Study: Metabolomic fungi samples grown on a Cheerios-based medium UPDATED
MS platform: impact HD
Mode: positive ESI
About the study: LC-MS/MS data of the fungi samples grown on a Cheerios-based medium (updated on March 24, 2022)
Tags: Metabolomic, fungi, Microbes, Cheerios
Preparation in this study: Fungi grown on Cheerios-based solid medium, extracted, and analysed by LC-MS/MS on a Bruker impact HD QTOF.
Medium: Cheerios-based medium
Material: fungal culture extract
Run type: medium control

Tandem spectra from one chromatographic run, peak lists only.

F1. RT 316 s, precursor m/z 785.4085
{"x": [184.0741,369.1880,370.1932,439.2096,440.2128,441.2161,785.4074],
 "intensity": [84,536,100,1000,258,56,106]}

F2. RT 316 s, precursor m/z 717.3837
{"x": [97.0643,123.0797,137.0561,159.1201,181.0837,183.0613,197.0787,207.0984,209.0778,255.1206,295.1531,311.1464,369.1890,370.1924],
 "intensity": [80,101,173,112,104,104,366,92,126,101,79,81,1000,253]}

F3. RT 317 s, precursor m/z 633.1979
{"x": [106.0408,115.9891,136.0387,137.0419,177.0647,241.0050,243.0024,265.1801,274.9985,276.9958,286.9987,288.9960,305.0090,307.0061],
 "intensity": [138,70,1000,79,162,193,161,64,226,118,522,273,382,237]}

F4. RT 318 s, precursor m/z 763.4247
{"x": [121.1010,123.0406,123.0789,195.1019,197.0793,203.1422,211.0940,233.0813,251.0905,349.1622,439.2084,440.2107,460.2659,760.6106],
 "intensity": [76,117,86,74,204,98,75,83,187,216,1000,271,90,92]}

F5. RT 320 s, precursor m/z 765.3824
{"x": [123.0414,181.0831,195.1016,197.0805,233.0762,251.0917,323.1446,329.1548,349.1655,397.1843,439.2095,440.2119,441.2049,765.3879],
 "intensity": [94,124,81,68,76,189,62,72,157,61,1000,251,58,76]}

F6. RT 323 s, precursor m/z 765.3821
{"x": [349.1637,439.2091,440.2115,441.2143],
 "intensity": [144,1000,232,45]}

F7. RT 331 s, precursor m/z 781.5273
{"x": [123.0413,137.0579,184.0720,197.0772,209.0754,211.0922,221.1132,251.0891,267.1258,283.1178,295.1510,309.1651,397.1870,781.5273],
 "intensity": [18,7,112,8,7,8,9,6,8,7,9,6,7,1000]}

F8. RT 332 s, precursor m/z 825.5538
{"x": [113.0590,123.0407,137.0595,179.1085,193.0824,195.1008,197.0784,209.0765,223.0956,237.1124,253.1053,267.1227,737.5083,825.5574],
 "intensity": [130,290,194,129,134,147,197,162,157,159,201,134,183,1000]}

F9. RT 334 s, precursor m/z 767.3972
{"x": [123.0410,181.0798,195.0993,209.0794,220.0713,251.0884,255.1148,351.1790,352.1807,395.1990,403.1905,407.2249,439.2097,440.2143],
 "intensity": [128,51,68,71,50,52,58,173,56,49,49,66,1000,285]}

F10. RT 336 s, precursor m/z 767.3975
{"x": [351.1782,439.2093,440.2124],
 "intensity": [142,1000,258]}

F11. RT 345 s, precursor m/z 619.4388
{"x": [123.0435,137.0569,223.0917,329.1566,388.2472,393.9706,413.9745,415.9753,455.9826,475.9967,477.9878,540.0037,558.0077,619.4384],
 "intensity": [26,23,24,21,48,25,24,24,33,29,50,145,24,1000]}

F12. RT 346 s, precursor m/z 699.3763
{"x": [123.0407,209.1902,235.1703,237.1857,255.1950,263.1636,265.1799,281.1762,283.1904,291.1613,293.1744,325.1810,327.1957,355.2827],
 "intensity": [253,676,613,312,611,615,1000,361,632,295,563,376,431,216]}

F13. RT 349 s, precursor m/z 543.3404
{"x": [123.0406,407.2401,408.2445,409.2448,543.3412],
 "intensity": [57,1000,224,48,473]}

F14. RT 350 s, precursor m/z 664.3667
{"x": [123.0397,123.0798,179.0665,191.0641,197.0748,235.1328,237.1073,255.1239,277.1382,351.1815,546.2925,608.3101,662.3914,664.3672],
 "intensity": [161,57,57,57,62,61,71,55,76,57,53,55,62,1000]}

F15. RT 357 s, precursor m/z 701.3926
{"x": [209.1900,210.1945,237.1851,247.1685,255.1962,256.1994,265.1800,266.1838,283.1910,284.1922,293.1752,311.1864,327.1979,337.1819],
 "intensity": [874,151,352,131,566,107,1000,178,565,101,543,105,356,96]}

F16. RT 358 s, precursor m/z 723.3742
{"x": [279.1931,323.1835,351.1787,352.1827,369.1889,377.1758,395.1843,523.1935,720.4274,721.5113],
 "intensity": [67,81,1000,171,127,102,97,54,45,43]}

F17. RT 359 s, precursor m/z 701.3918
{"x": [209.1897,210.1936,237.1852,247.1703,255.1947,256.1983,265.1796,266.1833,283.1905,284.1925,293.1747,311.1849,327.1980,337.1826],
 "intensity": [873,136,319,107,546,103,1000,143,544,78,437,99,308,81]}

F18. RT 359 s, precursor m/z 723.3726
{"x": [279.1892,323.1830,351.1782,352.1816,369.1866,377.1724,395.1873,523.1972,720.4260,721.4377,721.5067],
 "intensity": [56,74,1000,167,121,102,84,47,76,76,555]}

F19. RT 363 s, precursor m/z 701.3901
{"x": [123.0399,137.0589,209.0784,209.1897,237.1854,247.1694,255.1955,265.1803,266.1826,283.1901,293.1736,294.1786,311.1839,327.1976],
 "intensity": [120,103,162,718,381,154,681,1000,167,727,436,103,157,459]}

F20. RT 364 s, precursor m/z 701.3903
{"x": [191.1793,209.1901,210.1921,237.1840,247.1685,255.1950,256.2004,265.1799,266.1813,283.1905,293.1739,309.1833,311.1844,327.1976],
 "intensity": [88,751,123,381,134,599,98,1000,192,481,423,90,127,333]}

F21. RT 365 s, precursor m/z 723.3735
{"x": [123.0404,255.1221,279.1914,323.1894,329.1601,351.1784,352.1805,369.1892,377.1787,394.1855,395.1849,421.2575,523.2000],
 "intensity": [48,46,53,49,44,1000,244,104,66,47,78,67,64]}

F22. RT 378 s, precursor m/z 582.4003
{"x": [169.0492,202.1232,203.1053,204.1392,230.1173,232.1329,233.1364,248.1282,258.1134,260.1305,276.1217,294.1334,304.1197,322.1286],
 "intensity": [238,185,144,316,828,1000,174,223,180,145,771,306,391,479]}

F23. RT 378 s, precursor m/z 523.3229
{"x": [123.0427,181.0832,193.0825,197.0771,205.0832,209.0772,223.0932,237.1093,251.1222,323.1435,465.2460,521.2505,521.3079,523.3244],
 "intensity": [218,78,62,69,68,87,73,107,103,76,167,70,1000,491]}

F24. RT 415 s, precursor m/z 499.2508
{"x": [123.0419,137.0573,179.0662,181.0817,193.0829,195.0965,209.0786,223.0930,237.1101,253.1405,255.1229,309.1663,369.1891,499.2521],
 "intensity": [1000,392,392,605,422,378,530,535,673,330,363,311,317,483]}

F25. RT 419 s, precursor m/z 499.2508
{"x": [121.0618,123.0407,137.0579,181.0841,183.0604,193.0842,195.0991,209.0777,223.0922,235.1293,237.1090,251.1256,255.1214,295.1518],
 "intensity": [259,1000,304,716,236,327,354,364,290,320,705,254,459,296]}

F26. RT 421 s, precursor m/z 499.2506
{"x": [123.0412,137.0554,138.0634,179.1024,181.0816,193.0826,195.1005,197.0784,209.0773,237.1086,251.1242,253.1050,255.1187,309.1667],
 "intensity": [1000,374,363,483,849,465,792,493,612,853,505,466,487,392]}

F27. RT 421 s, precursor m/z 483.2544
{"x": [121.0626,123.0406,137.0567,179.0683,181.0829,193.0841,195.0992,209.0793,223.0946,235.1269,237.1091,293.1363,293.1707,295.1517],
 "intensity": [375,1000,289,472,496,435,307,481,490,307,650,310,288,526]}

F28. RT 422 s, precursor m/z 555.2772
{"x": [123.0410,137.0561,179.0665,181.0819,195.0982,197.0787,209.0776,221.1146,223.0936,237.1077,251.1262,267.1207,295.1515,555.2788],
 "intensity": [1000,453,511,912,435,391,511,409,624,614,533,583,549,388]}

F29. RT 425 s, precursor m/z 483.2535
{"x": [123.0413,137.0563,163.0724,181.0832,195.0982,209.0789,221.1133,223.0960,235.1349,237.1092,251.1233,293.1363,295.1498,483.2572],
 "intensity": [768,464,380,731,497,548,562,417,384,1000,637,382,524,409]}

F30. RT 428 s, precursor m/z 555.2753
{"x": [123.0404,137.0567,181.0834,193.0824,195.0988,209.0757,223.0920,235.1284,237.1080,251.1270,253.1057,255.1218,267.1199,555.2719],
 "intensity": [1000,449,512,551,610,500,385,352,449,376,313,407,284,295]}

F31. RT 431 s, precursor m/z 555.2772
{"x": [123.0411,137.0567,179.0650,181.0846,193.0841,195.0978,197.0793,209.0798,223.0956,235.1295,237.1106,253.1402,255.1217,311.1471],
 "intensity": [1000,358,360,511,492,484,382,339,342,326,527,297,369,343]}

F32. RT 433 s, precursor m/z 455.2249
{"x": [121.0622,123.0401,137.0569,181.0832,193.0840,195.0989,209.0781,221.1184,223.0927,237.1098,249.1117,255.1207,267.1193,455.2281],
 "intensity": [598,1000,544,459,599,441,880,322,665,372,329,416,314,501]}

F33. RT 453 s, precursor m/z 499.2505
{"x": [123.0412,137.0569,179.0673,179.1029,181.0828,193.0816,195.0992,223.0949,237.1084,251.1265,255.1203,267.1199,295.1524,309.1641],
 "intensity": [1000,322,293,379,794,348,503,319,487,489,592,300,515,316]}

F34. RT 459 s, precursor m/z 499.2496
{"x": [123.0406,137.0561,181.0828,193.0828,195.0991,209.0763,223.0981,235.1298,237.1094,251.1257,253.1022,255.1200,295.1515,497.2780],
 "intensity": [1000,602,763,391,627,396,420,359,805,429,422,584,604,343]}

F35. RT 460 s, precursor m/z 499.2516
{"x": [121.0619,123.0416,137.0578,177.0887,179.0671,181.0835,193.0842,195.0997,197.0787,209.0795,223.0923,237.1097,255.1195,497.2754],
 "intensity": [201,1000,398,204,228,289,271,232,259,243,254,465,263,213]}

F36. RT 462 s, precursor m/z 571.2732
{"x": [123.0411,181.0822,195.0991,197.0787,209.0796,223.0936,237.1093,253.1055,255.1204,267.1246,295.1520,313.1607,325.1631,329.1582],
 "intensity": [1000,653,544,538,545,368,371,350,478,422,399,402,369,435]}

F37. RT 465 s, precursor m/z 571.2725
{"x": [121.0636,123.0409,137.0566,181.0826,193.0832,197.0790,209.0783,237.1091,251.1261,255.1192,267.1202,313.1603,329.1607,569.2935],
 "intensity": [239,1000,440,426,237,288,456,487,233,285,275,275,414,258]}

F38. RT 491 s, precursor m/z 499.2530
{"x": [123.0413,137.0572,179.0670,181.0840,195.1002,197.0787,209.0789,235.1309,237.1108,251.1254,255.1194,295.1510,309.1701,325.1637],
 "intensity": [1000,750,356,809,517,655,364,433,678,379,614,409,349,368]}

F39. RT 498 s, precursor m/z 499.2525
{"x": [123.0414,137.0570,177.0868,179.0690,181.0843,193.0832,195.0993,197.0813,209.0773,237.1109,253.1403,255.1199,295.1546,309.1654],
 "intensity": [815,432,316,354,1000,299,554,352,328,643,378,422,337,317]}

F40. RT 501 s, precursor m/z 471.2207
{"x": [121.0625,123.0413,137.0566,165.0509,181.0832,195.0981,197.0800,207.0985,209.0761,221.1125,237.1073,267.1217,281.1379,469.2437],
 "intensity": [348,868,328,307,588,393,401,276,1000,464,472,536,380,275]}

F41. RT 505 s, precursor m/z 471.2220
{"x": [123.0414,137.0575,181.0826,183.0654,193.0844,197.0777,207.0983,209.0793,223.0920,237.1110,251.1273,255.1217,267.1211,341.1649],
 "intensity": [778,662,513,357,437,488,319,1000,479,357,279,679,604,285]}

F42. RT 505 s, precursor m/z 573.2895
{"x": [123.0414,137.0570,181.0832,183.0638,193.0829,195.0991,197.0790,223.0956,237.1115,253.1068,255.1209,295.1538,313.1669,329.1573],
 "intensity": [985,625,1000,651,445,779,608,468,635,677,731,461,636,691]}

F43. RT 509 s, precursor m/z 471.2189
{"x": [123.0410,137.0565,165.0517,193.0830,197.0771,207.0976,209.0774,221.1132,223.0951,237.1104,267.1174,281.1367,283.1188,341.1602],
 "intensity": [819,465,327,735,345,409,1000,409,333,504,535,482,416,405]}

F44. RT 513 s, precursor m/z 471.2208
{"x": [121.0616,123.0417,137.0559,177.0909,181.0850,193.0804,197.0801,209.0804,224.0941,237.1149,265.1018,267.1242,281.1391,469.2576],
 "intensity": [308,1000,707,264,317,279,350,674,271,415,269,302,444,350]}

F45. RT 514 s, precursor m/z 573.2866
{"x": [123.0406,137.0564,181.0823,183.0611,195.0969,197.0761,211.0941,223.0937,237.1090,255.1211,281.1357,313.1654,329.1549,573.2849],
 "intensity": [834,670,973,384,475,734,401,349,474,1000,341,466,444,409]}

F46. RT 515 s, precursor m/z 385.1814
{"x": [121.0613,123.0398,137.0551,138.0636,164.0813,179.0656,181.0818,183.0629,195.0964,197.0748,209.0781,211.0911,237.1072,255.1191],
 "intensity": [400,728,276,169,197,200,546,440,209,243,142,127,175,1000]}

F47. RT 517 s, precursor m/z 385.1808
{"x": [121.0608,123.0396,125.0210,135.0796,137.0582,179.0657,179.0987,181.0825,183.0600,195.0986,197.0782,209.0777,237.1060,255.1190],
 "intensity": [163,797,141,158,196,185,127,234,483,167,287,157,168,1000]}

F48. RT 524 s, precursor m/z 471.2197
{"x": [123.0404,137.0564,179.0662,181.0846,197.0768,207.0977,209.0763,211.0944,223.0940,237.1107,255.1202,267.1226,281.1308,283.1139],
 "intensity": [1000,397,393,356,605,410,927,332,479,381,444,795,287,316]}

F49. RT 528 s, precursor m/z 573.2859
{"x": [123.0399,137.0564,181.0827,183.0643,195.0985,197.0764,237.1093,251.1253,253.1050,255.1193,267.1198,311.1440,313.1594,329.1560],
 "intensity": [1000,563,453,313,600,478,377,321,291,627,304,327,299,504]}

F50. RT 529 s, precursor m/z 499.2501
{"x": [123.0410,137.0563,179.0674,181.0833,183.0623,193.0840,195.0979,209.0776,223.0939,235.1299,237.1095,251.1250,255.1189,369.1875],
 "intensity": [860,562,284,1000,406,322,453,497,286,388,695,362,410,360]}

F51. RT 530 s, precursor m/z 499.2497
{"x": [121.0605,123.0405,137.0566,181.0833,183.0620,195.0977,197.0786,209.0751,235.1310,237.1075,253.1039,255.1193,267.1221,499.2483],
 "intensity": [279,1000,326,614,224,249,401,282,245,291,229,541,233,259]}

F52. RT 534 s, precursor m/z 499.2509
{"x": [123.0417,181.0836,193.0862,195.0999,197.0789,209.0770,223.0918,235.1326,237.1092,255.1179,267.1173,293.1689,295.1526,499.2510],
 "intensity": [1000,699,232,344,419,404,224,339,545,412,260,224,255,229]}

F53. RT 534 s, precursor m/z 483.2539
{"x": [123.0409,137.0562,181.0838,183.0624,195.0999,209.0790,223.0940,237.1091,251.1264,255.1189,295.1508,481.2393,481.2722,483.2547],
 "intensity": [1000,520,394,262,407,572,450,773,341,421,433,289,267,361]}

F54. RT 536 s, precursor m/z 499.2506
{"x": [123.0409,137.0557,181.0843,193.0835,195.0987,197.0789,209.0794,223.0945,237.1105,251.1230,253.1055,253.1402,255.1184,295.1515],
 "intensity": [1000,388,457,201,438,335,242,194,490,225,216,210,434,296]}

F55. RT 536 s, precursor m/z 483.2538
{"x": [122.0950,123.0413,137.0564,164.0789,177.0880,181.0848,195.1007,209.0771,221.1154,223.0919,235.1308,237.1108,295.1519,481.2408],
 "intensity": [256,1000,235,261,247,497,456,500,210,395,209,400,429,225]}

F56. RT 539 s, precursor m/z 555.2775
{"x": [123.0404,137.0583,181.0841,193.0830,195.1013,197.0786,223.0920,235.1302,237.1091,251.1250,253.1048,295.1476,311.1438,552.6358],
 "intensity": [1000,609,814,312,512,433,377,369,667,456,371,384,388,319]}

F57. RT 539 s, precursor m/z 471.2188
{"x": [123.0415,165.0508,181.0864,193.0816,195.0979,197.0769,207.0981,209.0776,223.0940,251.0882,267.1215,281.1360,325.1664,469.2453],
 "intensity": [921,302,369,354,388,346,297,1000,597,259,390,370,291,352]}

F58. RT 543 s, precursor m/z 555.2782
{"x": [123.0418,137.0575,179.1044,181.0840,193.0836,195.1003,197.0778,209.0785,223.0950,237.1095,251.1245,267.1229,295.1504,311.1457],
 "intensity": [1000,351,301,847,320,404,283,324,268,640,367,340,330,345]}

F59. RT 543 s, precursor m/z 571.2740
{"x": [123.0418,137.0581,179.0679,181.0840,183.0618,193.0842,195.0995,197.0781,209.0795,237.1127,255.1214,267.1206,311.1472,329.1610],
 "intensity": [1000,521,328,569,292,282,554,485,625,479,519,261,441,366]}

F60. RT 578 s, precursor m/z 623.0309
{"x": [289.9410,331.9532,351.9601,393.9677,413.9771,415.9719,455.9843,457.9797,475.9922,477.9879,540.0061,541.0112,558.0148,623.0304],
 "intensity": [103,183,96,113,78,129,144,58,181,386,837,94,303,1000]}

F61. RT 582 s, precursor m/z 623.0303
{"x": [289.9406,331.9534,351.9618,393.9698,413.9769,415.9732,455.9874,457.9836,475.9978,477.9896,540.0068,541.0054,558.0187,623.0322],
 "intensity": [64,93,61,147,138,158,112,58,144,201,732,109,255,1000]}
